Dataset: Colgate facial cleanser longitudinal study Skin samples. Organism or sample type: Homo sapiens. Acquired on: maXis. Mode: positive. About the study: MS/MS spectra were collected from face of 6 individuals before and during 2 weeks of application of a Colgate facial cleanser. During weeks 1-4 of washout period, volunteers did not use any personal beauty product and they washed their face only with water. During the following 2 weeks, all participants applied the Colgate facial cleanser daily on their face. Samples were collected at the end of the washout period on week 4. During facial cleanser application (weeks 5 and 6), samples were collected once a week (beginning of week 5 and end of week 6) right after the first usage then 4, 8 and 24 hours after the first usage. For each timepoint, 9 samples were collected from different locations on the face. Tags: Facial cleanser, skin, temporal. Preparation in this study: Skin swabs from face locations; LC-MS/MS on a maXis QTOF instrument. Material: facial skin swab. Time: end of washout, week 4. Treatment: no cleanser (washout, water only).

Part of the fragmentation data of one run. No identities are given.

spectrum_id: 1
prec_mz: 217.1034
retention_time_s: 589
ions:
  - [198.1450, 9]
  - [217.1057, 100]

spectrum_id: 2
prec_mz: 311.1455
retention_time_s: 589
ions:
  - [123.1134, 18]
  - [143.1086, 21]
  - [167.1355, 25]
  - [169.0834, 20]
  - [209.1169, 21]
  - [217.1285, 17]
  - [235.1032, 18]
  - [241.1925, 21]
  - [249.1518, 12]
  - [251.1253, 15]
  - [255.1170, 19]
  - [275.1566, 20]
  - [293.1913, 19]
  - [293.2885, 10]
  - [295.2206, 19]
  - [309.1706, 42]
  - [309.2111, 17]
  - [311.1453, 100]

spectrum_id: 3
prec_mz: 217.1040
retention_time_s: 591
ions:
  - [111.1170, 87]
  - [165.0837, 100]

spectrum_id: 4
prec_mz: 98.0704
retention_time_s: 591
ions:
  - [98.0705, 100]
  - [98.0953, 10]

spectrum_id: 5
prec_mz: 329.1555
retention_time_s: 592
ions:
  - [80.9469, 5]
  - [123.0393, 6]
  - [195.1052, 6]
  - [197.0665, 6]
  - [197.0908, 11]
  - [209.1466, 6]
  - [241.1423, 6]
  - [270.1180, 6]
  - [283.1549, 5]
  - [284.8122, 5]
  - [285.9831, 4]
  - [293.1787, 4]
  - [294.2286, 9]
  - [307.1838, 6]
  - [310.1305, 4]
  - [327.1348, 3]
  - [327.2159, 6]
  - [329.1588, 100]

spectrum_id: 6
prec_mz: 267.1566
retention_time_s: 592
ions:
  - [125.0568, 21]
  - [133.0972, 23]
  - [173.0884, 13]
  - [181.0792, 15]
  - [193.0831, 11]
  - [207.0960, 18]
  - [249.1440, 6]
  - [250.1516, 7]
  - [265.1454, 19]
  - [267.1550, 100]

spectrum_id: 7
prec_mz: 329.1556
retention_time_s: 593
ions:
  - [124.0857, 13]
  - [137.0553, 22]
  - [139.1069, 6]
  - [140.0327, 10]
  - [165.0478, 12]
  - [195.1011, 9]
  - [197.0795, 8]
  - [211.0959, 7]
  - [241.1526, 10]
  - [253.0171, 4]
  - [255.1202, 18]
  - [287.1914, 10]
  - [289.1440, 6]
  - [293.1035, 11]
  - [307.2139, 6]
  - [327.1494, 30]
  - [327.1737, 28]
  - [329.1580, 100]

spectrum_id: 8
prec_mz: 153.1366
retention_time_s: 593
ions:
  - [110.0727, 10]
  - [134.0663, 13]
  - [153.1404, 100]

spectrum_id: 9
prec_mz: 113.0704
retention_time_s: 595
ions:
  - [83.0568, 24]
  - [96.0448, 22]
  - [113.0707, 100]

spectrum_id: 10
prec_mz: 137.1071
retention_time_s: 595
ions:
  - [136.0882, 100]
  - [136.1132, 73]
  - [137.1052, 100]

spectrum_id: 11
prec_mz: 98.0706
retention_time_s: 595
ions:
  - [80.9386, 84]
  - [98.0725, 100]

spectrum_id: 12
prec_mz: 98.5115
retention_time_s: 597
ions:
  - [77.9974, 4]
  - [81.9357, 4]
  - [84.9456, 3]
  - [87.0038, 100]
  - [88.0029, 16]
  - [90.9513, 4]
  - [95.0312, 2]
  - [96.0080, 20]

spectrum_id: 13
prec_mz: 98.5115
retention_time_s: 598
ions:
  - [87.0029, 100]
  - [88.0036, 20]
  - [88.0226, 16]
  - [88.9530, 6]
  - [90.0529, 3]
  - [90.9477, 22]
  - [96.0102, 43]
  - [97.0082, 16]

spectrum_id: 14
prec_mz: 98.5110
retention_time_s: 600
ions:
  - [77.9947, 10]
  - [82.9982, 11]
  - [86.0075, 8]
  - [86.9806, 6]
  - [87.0038, 100]
  - [90.9474, 7]
  - [96.0098, 31]
